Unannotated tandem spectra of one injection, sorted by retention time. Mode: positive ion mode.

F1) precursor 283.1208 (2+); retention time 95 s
strong (>30%): 223.0635 225.0427
medium (5-30%): 227.0219 301.0592
weak (<5%): 91.0579 207.0319 285.0077 285.0299

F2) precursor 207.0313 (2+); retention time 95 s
strong (>30%): 225.0427
medium (5-30%): 143.0365 167.0555 227.0221
weak (<5%): 54.7086 56.4205 58.1336 59.7988 63.8133 85.0672 86.0059 95.5141 98.8404 107.9012 139.8344 169.0359 188.3010 207.0327 217.3717

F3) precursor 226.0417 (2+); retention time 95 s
strong (>30%): 226.0430 228.0407
medium (5-30%): 230.0202
weak (<5%): 120.0199 137.0301 138.0301 142.0346 143.0359 160.0445 161.0467 162.0673 168.1108 180.0776 210.0305 229.0216 230.0004 248.0110

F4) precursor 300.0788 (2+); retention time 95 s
strong (>30%): 302.0596
medium (5-30%): 282.0497 284.0275 286.0292
weak (<5%): 56.5731 60.2168 63.8373 68.1469 73.0474 91.0580 214.2666 266.0203 269.9973 284.0574 285.0275

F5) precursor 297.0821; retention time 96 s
strong (>30%): 283.0302
medium (5-30%): 73.0476 91.0580 225.0422 265.0203 266.9987 281.0506
weak (<5%): 126.9972 155.8766 219.2256 238.0310 250.9661

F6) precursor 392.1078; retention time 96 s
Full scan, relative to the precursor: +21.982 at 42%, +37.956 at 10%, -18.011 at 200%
strong (>30%): 91.0579 167.0553 168.0564 169.0523 223.0631 224.0642 225.0612 226.0419 226.0625 227.0396 228.0405 236.2815 302.0601 364.3505
medium (5-30%): 51.9199 290.2084 345.9784

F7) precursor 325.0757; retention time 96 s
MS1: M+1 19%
strong (>30%): 302.0597
medium (5-30%): 70.0188 80.9842 259.2620 285.0090 301.0579

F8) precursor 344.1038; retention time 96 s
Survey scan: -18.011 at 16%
strong (>30%): 302.0593
medium (5-30%): 72.9792 286.0094 301.0585

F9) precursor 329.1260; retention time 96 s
strong (>30%): 104.9925 227.0221 268.9778
medium (5-30%): 52.9969 56.8894 228.9999 244.8810 245.0344 247.0091 295.1031 305.0106

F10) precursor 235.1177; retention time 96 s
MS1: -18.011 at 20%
strong (>30%): 58.2505 78.4658 80.6624 84.3090 169.0345 230.0625
medium (5-30%): 53.1857 65.5981

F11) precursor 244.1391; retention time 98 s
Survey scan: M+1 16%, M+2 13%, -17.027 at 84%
strong (>30%): 119.0191 137.0296 142.0350 161.0658 179.0765
medium (5-30%): 101.0091 160.0454
weak (<5%): 73.0879 164.0509 228.0405

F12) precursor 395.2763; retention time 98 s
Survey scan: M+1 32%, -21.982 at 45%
strong (>30%): 395.2761
medium (5-30%): 50.9603 72.9350 99.8839 105.0309 200.0290

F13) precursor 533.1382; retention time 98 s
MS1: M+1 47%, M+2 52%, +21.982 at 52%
strong (>30%): 71.9302 98.9765 109.9130 247.0089 278.9431

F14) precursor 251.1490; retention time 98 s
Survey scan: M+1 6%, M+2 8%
strong (>30%): 167.0554
medium (5-30%): 149.0448 209.1024
weak (<5%): 135.0803 169.0345

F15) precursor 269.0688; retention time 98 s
strong (>30%): 104.9928 167.0553 227.0214 229.0016
medium (5-30%): 54.0587 102.8590 117.8557 146.1377 247.0115

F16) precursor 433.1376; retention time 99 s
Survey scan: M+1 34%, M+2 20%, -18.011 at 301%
strong (>30%): 91.0580 344.9753 359.0283
medium (5-30%): 73.0476 126.1212 155.1679 160.1962 342.9966 346.9731

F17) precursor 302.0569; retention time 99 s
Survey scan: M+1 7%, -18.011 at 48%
strong (>30%): 302.0594
medium (5-30%): 203.1174 209.8875 226.0432 250.3110

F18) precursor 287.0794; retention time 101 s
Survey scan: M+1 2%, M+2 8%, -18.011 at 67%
strong (>30%): 227.0217 227.0410 229.0013 247.0119
medium (5-30%): 73.0685 128.9970 167.9727 194.1423

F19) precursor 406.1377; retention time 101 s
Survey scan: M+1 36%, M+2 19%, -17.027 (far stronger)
strong (>30%): 82.9443 141.0126 167.1059 272.7436

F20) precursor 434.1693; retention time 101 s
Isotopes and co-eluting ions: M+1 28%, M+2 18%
strong (>30%): 91.0580 96.0510 159.1211 184.8024 251.8206 360.0279

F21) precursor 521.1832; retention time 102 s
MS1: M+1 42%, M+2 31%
strong (>30%): 59.0613
medium (5-30%): 234.1567 299.0610 392.1723

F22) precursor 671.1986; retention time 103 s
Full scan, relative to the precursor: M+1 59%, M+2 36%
strong (>30%): 59.0613
medium (5-30%): 66.0247 119.0228 163.1705 230.2607 421.2203 453.9703 475.4381

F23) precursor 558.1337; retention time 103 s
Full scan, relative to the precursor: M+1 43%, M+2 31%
strong (>30%): 91.0579
medium (5-30%): 73.0476 404.9437 418.9962
weak (<5%): 217.8707 302.9433 422.9489

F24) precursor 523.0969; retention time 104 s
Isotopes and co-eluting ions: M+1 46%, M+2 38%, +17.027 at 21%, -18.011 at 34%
strong (>30%): 59.0613 91.0581
medium (5-30%): 73.0474 143.9858 281.9236 442.0247 462.0315

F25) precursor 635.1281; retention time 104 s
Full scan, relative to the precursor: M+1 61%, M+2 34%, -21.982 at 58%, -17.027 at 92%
strong (>30%): 153.0740 360.0974 434.2576 498.1151 635.1268

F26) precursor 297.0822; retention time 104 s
strong (>30%): 283.0301
medium (5-30%): 73.0475 91.0580 225.0428 265.0208 266.9992 281.0505 283.0613
weak (<5%): 89.9570 94.8769 149.0327 237.0788 256.2637 280.7692

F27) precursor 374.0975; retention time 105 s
strong (>30%): 91.0579 288.0077 358.0669
medium (5-30%): 73.0475 74.0471 92.0566 92.0623 93.0547 271.9752 285.0089 286.0091 287.0066 302.0599 306.0202 351.8932
weak (<5%): 73.0513

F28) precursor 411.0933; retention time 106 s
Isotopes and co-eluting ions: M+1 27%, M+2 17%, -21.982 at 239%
strong (>30%): 411.0925
medium (5-30%): 51.4570 56.8627 86.6600 92.7225 120.3754 251.1820

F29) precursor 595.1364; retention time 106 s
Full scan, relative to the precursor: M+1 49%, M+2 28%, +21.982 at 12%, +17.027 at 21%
strong (>30%): 93.0436 120.8324 240.9704 411.1034

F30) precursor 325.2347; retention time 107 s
strong (>30%): 55.1234 59.1051 59.1671 70.4241 127.9687 135.0146 188.2960 302.0611

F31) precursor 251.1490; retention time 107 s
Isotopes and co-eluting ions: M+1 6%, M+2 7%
strong (>30%): 167.0554
medium (5-30%): 149.0448 209.1022
weak (<5%): 75.0447 135.0806 169.0350 228.0235

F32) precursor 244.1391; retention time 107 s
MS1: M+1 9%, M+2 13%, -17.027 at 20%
strong (>30%): 119.0191 137.0294 142.0348 161.0657 179.0762
medium (5-30%): 101.0092 160.0454 184.0817
weak (<5%): 96.0864 143.0560 228.0403 238.2919

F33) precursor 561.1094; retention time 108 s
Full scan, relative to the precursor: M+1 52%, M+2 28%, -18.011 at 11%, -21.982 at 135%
strong (>30%): 56.8206 58.2714 67.3331 117.5502 148.7672 184.6639 370.3863

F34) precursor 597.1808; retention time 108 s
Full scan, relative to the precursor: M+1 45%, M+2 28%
strong (>30%): 59.0613
medium (5-30%): 72.0724 158.9005 220.1995 341.8188 567.0789
weak (<5%): 51.9725

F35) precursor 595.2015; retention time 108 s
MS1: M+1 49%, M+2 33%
strong (>30%): 59.0613

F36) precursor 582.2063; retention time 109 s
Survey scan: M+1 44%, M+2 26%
strong (>30%): 62.9825 161.1331 165.1276 207.8456 217.2380 220.7753 278.7522 286.2409 355.0650 487.8474 537.3630 542.1147

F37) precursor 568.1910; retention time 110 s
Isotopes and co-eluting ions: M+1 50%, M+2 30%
strong (>30%): 136.0214 195.9385 274.9599 299.0627

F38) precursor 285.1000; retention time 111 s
strong (>30%): 225.0425 225.0616 227.0404
medium (5-30%): 226.0433 227.0212 229.0200 247.0121 268.9788
weak (<5%): 57.0708 84.0496 91.0583 95.0868 224.0630 228.9997 261.0313

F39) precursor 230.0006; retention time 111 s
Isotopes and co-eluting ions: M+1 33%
strong (>30%): 50.6519 51.9031 73.4404 73.5118 107.9942

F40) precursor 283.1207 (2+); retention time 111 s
strong (>30%): 223.0634 225.0427
medium (5-30%): 227.0219 301.0591
weak (<5%): 91.0578 207.0316 285.0092 285.0327

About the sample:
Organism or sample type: Homo sapiens
MS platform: Thermo Scientific Q Exactive Orbitrap
Study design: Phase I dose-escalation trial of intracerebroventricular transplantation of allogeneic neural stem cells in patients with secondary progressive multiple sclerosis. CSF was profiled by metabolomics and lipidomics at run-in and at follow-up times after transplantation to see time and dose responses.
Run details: material: cerebrospinal fluid; method: lipidomics positive mode; clinical group: secondary progressive multiple sclerosis; time: 1 month after transplantation; treatment: intracerebroventricular transplantation of allogeneic neural stem cells
Study: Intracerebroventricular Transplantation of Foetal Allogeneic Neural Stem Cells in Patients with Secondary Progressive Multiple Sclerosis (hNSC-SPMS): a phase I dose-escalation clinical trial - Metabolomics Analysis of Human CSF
